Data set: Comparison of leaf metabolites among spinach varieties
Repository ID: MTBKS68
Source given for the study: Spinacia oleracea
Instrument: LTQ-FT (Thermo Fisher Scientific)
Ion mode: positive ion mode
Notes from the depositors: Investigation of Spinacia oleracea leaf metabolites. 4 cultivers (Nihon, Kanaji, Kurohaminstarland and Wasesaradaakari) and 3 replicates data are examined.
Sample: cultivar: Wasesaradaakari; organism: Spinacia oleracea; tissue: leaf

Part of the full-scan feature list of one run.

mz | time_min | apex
304.637 | 5.36 | 1.1e4
751.070 | 5.36 | 9.0e3
117.590 | 5.36 | 5.5e3
188.019 | 5.39 | 1.5e4
189.018 | 5.39 | 1.1e4
548.270 | 5.39 | 7.0e3
562.337 | 5.44 | 1.0e4
1080.556 | 5.44 | 1.0e4
811.902 | 5.44 | 7.2e3
311.001 | 5.44 | 5.9e3
570.816 | 5.44 | 5.5e3
553.248 | 5.44 | 4.8e3
236.187 | 5.44 | 4.1e3
1101.638 | 5.48 | 4.2e3
380.022 | 5.48 | 3.6e3
377.032 | 5.48 | 3.3e3
540.630 | 5.48 | 2.6e3
237.187 | 5.54 | 4.2e3
812.420 | 5.60 | 1.9e4
539.620 | 5.60 | 8.1e3
359.748 | 5.60 | 7.7e3
539.603 | 5.60 | 7.7e3
377.033 | 5.60 | 6.5e3
812.917 | 5.60 | 4.6e3
810.936 | 5.63 | 2.7e4
405.210 | 5.63 | 1.1e4
547.934 | 5.63 | 1.0e4
811.882 | 5.63 | 7.6e3
810.902 | 5.68 | 4.9e4
394.321 | 5.68 | 7.2e3
1361.768 | 5.68 | 6.6e3
359.754 | 5.68 | 6.2e3
236.179 | 5.68 | 4.7e3
540.934 | 5.71 | 5.6e3
308.001 | 5.74 | 4.3e4
553.596 | 5.74 | 3.8e4
469.354 | 5.74 | 6.5e3
1081.223 | 5.74 | 6.5e3
819.417 | 5.77 | 7.9e3
562.838 | 5.81 | 7.7e3
611.271 | 5.81 | 4.6e3
405.448 | 5.84 | 7.2e3
405.456 | 5.84 | 3.2e3
812.421 | 5.87 | 1.2e4
579.271 | 5.87 | 6.3e3
308.001 | 5.92 | 3.9e4
188.019 | 5.92 | 1.6e4
810.348 | 5.92 | 1.4e4
609.242 | 5.92 | 1.0e4
376.023 | 5.92 | 7.0e3
379.032 | 5.92 | 3.9e3
553.262 | 5.95 | 4.0e4
309.998 | 5.95 | 3.4e4
547.935 | 5.95 | 1.1e4
405.218 | 5.95 | 4.2e3
570.326 | 5.97 | 3.2e4
415.199 | 6.01 | 1.4e4
378.028 | 6.03 | 3.1e4
269.814 | 6.07 | 6.3e3
394.320 | 6.28 | 4.8e4
382.082 | 6.37 | 4.3e4
686.242 | 6.40 | 4.7e4
235.180 | 6.45 | 3.2e4
363.068 | 6.45 | 2.7e4
325.106 | 6.48 | 4.3e4
1369.467 | 6.48 | 3.3e4
235.180 | 6.54 | 4.8e4
204.086 | 6.54 | 2.8e4
222.097 | 6.57 | 2.6e4
378.026 | 6.57 | 1.0e4
1044.381 | 6.60 | 5.2e4
168.065 | 6.60 | 1.2e4
381.086 | 6.60 | 9.4e3
263.015 | 6.64 | 4.8e4
242.087 | 6.64 | 2.2e4
1227.361 | 6.64 | 2.0e4
723.167 | 6.64 | 1.9e4
493.117 | 6.68 | 3.5e4
885.248 | 6.68 | 3.3e4
235.165 | 6.68 | 2.6e4
864.318 | 6.68 | 2.4e4
744.082 | 6.71 | 3.9e4
352.259 | 6.71 | 1.7e4
495.114 | 6.74 | 3.2e4
360.155 | 6.74 | 1.4e4
609.264 | 6.74 | 6.6e3
242.087 | 6.76 | 5.1e4
1139.649 | 6.76 | 1.3e4
265.014 | 6.76 | 1.1e4
249.206 | 6.79 | 2.4e4
811.417 | 6.79 | 2.3e4
266.232 | 6.79 | 2.0e4
168.065 | 6.79 | 1.3e4
287.162 | 6.79 | 1.3e4
263.012 | 6.79 | 1.1e4
377.041 | 6.82 | 3.1e4
177.039 | 6.87 | 3.6e4
1495.721 | 6.87 | 3.4e4
460.202 | 6.96 | 3.6e4
198.076 | 6.96 | 3.1e4
249.206 | 7.02 | 2.4e4
236.183 | 7.04 | 1.4e4
564.176 | 7.10 | 3.0e4
495.114 | 7.10 | 2.5e4
115.086 | 7.14 | 1.6e4
810.397 | 7.14 | 9.3e3
360.142 | 7.14 | 8.8e3
159.113 | 7.17 | 3.0e4
381.070 | 7.17 | 1.1e4
266.232 | 7.23 | 2.2e4
249.206 | 7.23 | 2.1e4
150.058 | 7.26 | 2.5e4
573.105 | 7.26 | 2.3e4
492.173 | 7.26 | 1.6e4
380.032 | 7.28 | 3.7e4
236.183 | 7.31 | 1.4e4
402.086 | 7.35 | 2.9e4
376.029 | 7.35 | 1.6e4
423.007 | 7.35 | 9.0e3
150.058 | 7.38 | 2.9e4
342.085 | 7.38 | 2.0e4
380.032 | 7.41 | 3.6e4
1101.693 | 7.41 | 2.3e4
378.040 | 7.41 | 9.0e3
596.061 | 7.44 | 3.3e4
500.047 | 7.47 | 5.2e4
438.980 | 7.47 | 1.5e4
210.058 | 7.47 | 1.5e4
692.074 | 7.47 | 1.3e4
423.024 | 7.47 | 7.5e3
404.034 | 7.49 | 4.2e4
807.060 | 7.49 | 3.1e4
599.057 | 7.49 | 2.8e4
234.061 | 7.49 | 2.1e4
500.550 | 7.49 | 1.4e4
379.038 | 7.52 | 1.9e4
308.021 | 7.52 | 1.8e4
479.079 | 7.52 | 1.7e4
394.310 | 7.52 | 1.5e4
232.988 | 7.52 | 1.3e4
381.079 | 7.57 | 3.8e4
615.034 | 7.60 | 4.8e4
407.030 | 7.60 | 1.3e4
906.427 | 7.60 | 9.6e3
552.176 | 7.63 | 2.5e4
402.078 | 7.63 | 6.3e3
377.041 | 7.66 | 2.6e4
204.086 | 7.66 | 8.2e3
540.611 | 7.68 | 1.5e4
143.118 | 7.68 | 6.3e3
249.206 | 7.74 | 2.1e4
573.105 | 7.74 | 1.6e4
609.265 | 7.74 | 1.4e4
765.121 | 7.74 | 8.3e3
266.232 | 7.79 | 3.5e4
377.041 | 7.81 | 2.6e4
394.315 | 7.84 | 9.6e3
224.185 | 7.84 | 9.5e3
266.232 | 7.87 | 3.9e4
236.184 | 7.87 | 1.7e4
294.264 | 7.87 | 1.3e4
810.899 | 7.90 | 1.1e4
380.032 | 7.92 | 3.5e4
381.079 | 7.92 | 2.6e4
376.042 | 7.92 | 9.6e3
378.026 | 7.95 | 1.1e4
168.065 | 7.95 | 8.6e3
304.640 | 8.00 | 9.6e3
1139.648 | 8.02 | 9.9e3
204.086 | 8.02 | 9.2e3
159.113 | 8.02 | 7.8e3
207.159 | 8.02 | 7.4e3
810.398 | 8.05 | 1.1e4
143.118 | 8.05 | 7.7e3
380.032 | 8.08 | 4.3e4
379.038 | 8.14 | 2.1e4
204.086 | 8.14 | 9.3e3
610.211 | 8.14 | 5.5e3
609.300 | 8.14 | 4.4e3
249.206 | 8.17 | 1.9e4
332.046 | 8.17 | 8.5e3
304.640 | 8.17 | 6.8e3
382.029 | 8.22 | 8.2e3
818.411 | 8.22 | 5.9e3
380.024 | 8.22 | 4.4e3
266.232 | 8.25 | 2.5e4
381.035 | 8.25 | 9.8e3
195.029 | 8.28 | 7.9e3
159.113 | 8.31 | 1.0e4
224.185 | 8.31 | 1.0e4
381.079 | 8.37 | 1.9e4
304.640 | 8.37 | 7.1e3
377.041 | 8.40 | 2.4e4
294.264 | 8.40 | 1.3e4
308.091 | 8.40 | 9.9e3
266.232 | 8.45 | 2.8e4
360.150 | 8.48 | 3.2e4
495.113 | 8.48 | 2.2e4
612.207 | 8.48 | 1.2e4
198.185 | 8.48 | 1.2e4
230.990 | 8.48 | 1.0e4
1140.653 | 8.48 | 1.0e4
188.019 | 8.52 | 6.6e3
381.079 | 8.55 | 1.3e4
143.118 | 8.55 | 7.6e3
609.300 | 8.55 | 5.0e3
159.113 | 8.61 | 1.7e4
811.382 | 8.61 | 5.7e3
811.917 | 8.64 | 1.7e4
394.339 | 8.64 | 6.4e3
308.091 | 8.69 | 1.5e4
810.448 | 8.69 | 3.4e3
377.041 | 8.72 | 2.6e4
493.116 | 8.72 | 2.2e4
143.118 | 8.72 | 7.7e3
352.259 | 8.76 | 6.3e3
360.150 | 8.79 | 2.3e4
308.091 | 8.79 | 1.6e4
182.081 | 8.82 | 8.1e3
381.079 | 8.85 | 9.9e3
294.264 | 8.88 | 1.3e4
224.185 | 8.88 | 1.2e4
607.263 | 8.93 | 6.3e3
360.149 | 8.96 | 1.8e4
266.232 | 8.99 | 3.4e4
377.041 | 8.99 | 2.7e4
195.087 | 8.99 | 7.9e3
182.081 | 9.02 | 1.8e4
324.207 | 9.02 | 1.1e4
381.035 | 9.02 | 9.2e3
304.640 | 9.02 | 7.1e3
391.284 | 9.11 | 1.5e4
524.197 | 9.11 | 1.2e4
224.185 | 9.11 | 1.1e4
198.185 | 9.11 | 8.6e3
810.933 | 9.11 | 7.2e3
610.210 | 9.11 | 6.7e3
210.061 | 9.11 | 6.5e3
266.232 | 9.16 | 3.5e4
360.149 | 9.16 | 1.6e4
249.206 | 9.16 | 1.6e4
223.107 | 9.16 | 1.4e4
609.300 | 9.16 | 4.5e3
188.017 | 9.16 | 4.1e3
294.263 | 9.18 | 1.2e4
218.066 | 9.18 | 1.0e4
177.039 | 9.21 | 9.4e3
230.990 | 9.21 | 4.8e3
182.081 | 9.27 | 1.7e4
143.118 | 9.27 | 8.0e3
287.161 | 9.30 | 2.8e3
218.066 | 9.33 | 1.6e4
177.039 | 9.33 | 1.1e4
785.311 | 9.33 | 7.9e3
812.414 | 9.33 | 5.8e3
358.113 | 9.33 | 5.5e3
294.263 | 9.38 | 1.5e4
360.149 | 9.38 | 1.5e4
391.284 | 9.38 | 1.2e4
324.207 | 9.38 | 9.1e3
189.018 | 9.38 | 4.0e3
380.032 | 9.41 | 4.1e4
377.041 | 9.41 | 2.6e4
379.038 | 9.41 | 2.2e4
198.185 | 9.41 | 1.3e4
540.599 | 9.41 | 4.1e3
224.185 | 9.43 | 9.8e3
469.353 | 9.46 | 9.2e3
811.917 | 9.49 | 2.0e4
249.206 | 9.49 | 1.8e4
810.898 | 9.49 | 9.7e3
204.086 | 9.52 | 7.8e3
810.433 | 9.52 | 7.2e3
494.120 | 9.52 | 3.8e3
304.636 | 9.52 | 3.4e3
394.316 | 9.55 | 5.9e3
496.117 | 9.55 | 4.9e3
198.185 | 9.60 | 7.7e3
382.029 | 9.66 | 6.6e3
352.259 | 9.66 | 6.0e3
182.081 | 9.69 | 1.3e4
324.206 | 9.69 | 7.1e3
1120.724 | 9.69 | 6.6e3
495.113 | 9.72 | 1.8e4
188.019 | 9.72 | 5.8e3
810.934 | 9.75 | 6.2e3
391.284 | 9.78 | 1.4e4
609.264 | 9.78 | 9.8e3
469.353 | 9.82 | 1.2e4
392.287 | 9.82 | 6.3e3
394.330 | 9.82 | 5.7e3
266.232 | 9.85 | 3.1e4
1118.656 | 9.85 | 2.6e3
377.041 | 9.88 | 2.9e4
249.206 | 9.88 | 1.7e4
380.032 | 9.91 | 4.0e4
294.264 | 9.91 | 1.2e4
607.264 | 9.94 | 8.7e3
189.018 | 9.97 | 4.7e3
810.950 | 9.97 | 4.0e3
377.041 | 10.00 | 3.1e4
188.019 | 10.00 | 1.0e4
380.040 | 10.00 | 9.2e3
182.081 | 10.04 | 2.4e4
143.118 | 10.04 | 7.4e3
423.017 | 10.07 | 4.1e4
599.057 | 10.07 | 3.7e4
308.021 | 10.07 | 2.9e4
193.034 | 10.07 | 2.5e4
210.058 | 10.07 | 1.5e4
615.034 | 10.10 | 4.0e4
380.032 | 10.10 | 3.8e4
807.061 | 10.10 | 2.8e4
249.206 | 10.10 | 1.8e4
438.980 | 10.10 | 1.5e4
232.521 | 10.10 | 1.1e4
223.107 | 10.13 | 2.0e4
210.062 | 10.13 | 9.3e3
207.159 | 10.13 | 6.1e3
390.103 | 10.16 | 2.1e4
906.427 | 10.16 | 1.1e4
198.076 | 10.18 | 2.3e4
224.185 | 10.18 | 1.1e4
198.075 | 10.18 | 3.9e3
182.081 | 10.21 | 2.8e4
360.150 | 10.21 | 6.6e3
524.197 | 10.25 | 7.3e3
188.019 | 10.25 | 6.9e3
294.263 | 10.28 | 1.4e4
198.185 | 10.28 | 1.1e4
810.898 | 10.28 | 1.1e4
324.207 | 10.28 | 9.6e3
541.279 | 10.28 | 4.8e3
266.232 | 10.31 | 3.4e4
249.206 | 10.31 | 1.5e4
493.116 | 10.31 | 1.4e4
811.381 | 10.31 | 6.3e3
182.081 | 10.34 | 2.4e4
1120.726 | 10.34 | 7.6e3
382.029 | 10.34 | 7.5e3
168.065 | 10.37 | 5.6e3
818.913 | 10.40 | 5.1e3
173.128 | 10.43 | 1.8e4
607.264 | 10.43 | 6.2e3
266.232 | 10.48 | 3.1e4
332.134 | 10.48 | 2.9e4
223.108 | 10.48 | 1.8e4
469.353 | 10.48 | 1.2e4
495.113 | 10.54 | 1.3e4
609.265 | 10.54 | 1.2e4
294.263 | 10.54 | 1.1e4
1139.649 | 10.54 | 9.6e3
812.418 | 10.54 | 6.0e3
394.338 | 10.60 | 5.5e3
143.118 | 10.63 | 6.8e3
207.159 | 10.63 | 4.0e3
810.398 | 10.66 | 1.3e4
132.102 | 10.66 | 5.6e3
224.185 | 10.74 | 9.3e3
168.065 | 10.77 | 5.0e3
307.583 | 10.80 | 8.1e3
380.032 | 10.83 | 3.8e4
182.081 | 10.83 | 1.3e4
198.185 | 10.83 | 8.3e3
324.206 | 10.83 | 7.9e3
173.128 | 10.86 | 3.3e4
308.081 | 10.86 | 1.4e4
307.585 | 10.88 | 2.8e4
541.280 | 10.88 | 8.5e3
307.081 | 10.93 | 2.4e4
249.206 | 10.93 | 1.6e4
551.350 | 10.93 | 1.2e4
307.086 | 10.93 | 9.9e3
811.904 | 10.93 | 6.6e3
188.019 | 10.96 | 7.2e3
394.330 | 10.96 | 6.2e3
405.208 | 10.96 | 5.2e3
195.087 | 10.96 | 5.1e3
173.128 | 10.98 | 2.9e4
377.041 | 10.98 | 2.7e4
609.299 | 11.08 | 3.7e3
266.232 | 11.11 | 3.4e4
308.091 | 11.11 | 7.9e3
553.261 | 11.11 | 7.6e3
188.019 | 11.15 | 7.6e3
249.206 | 11.19 | 1.3e4
539.614 | 11.19 | 6.8e3
198.185 | 11.22 | 9.3e3
236.184 | 11.25 | 1.7e4
359.749 | 11.25 | 8.5e3
143.118 | 11.25 | 7.8e3
269.811 | 11.25 | 6.9e3
266.232 | 11.31 | 3.3e4
610.262 | 11.31 | 3.6e3
294.264 | 11.35 | 8.8e3
207.159 | 11.35 | 6.5e3
224.185 | 11.39 | 1.2e4
394.328 | 11.39 | 7.4e3
1118.719 | 11.43 | 2.4e4
540.946 | 11.43 | 2.2e4
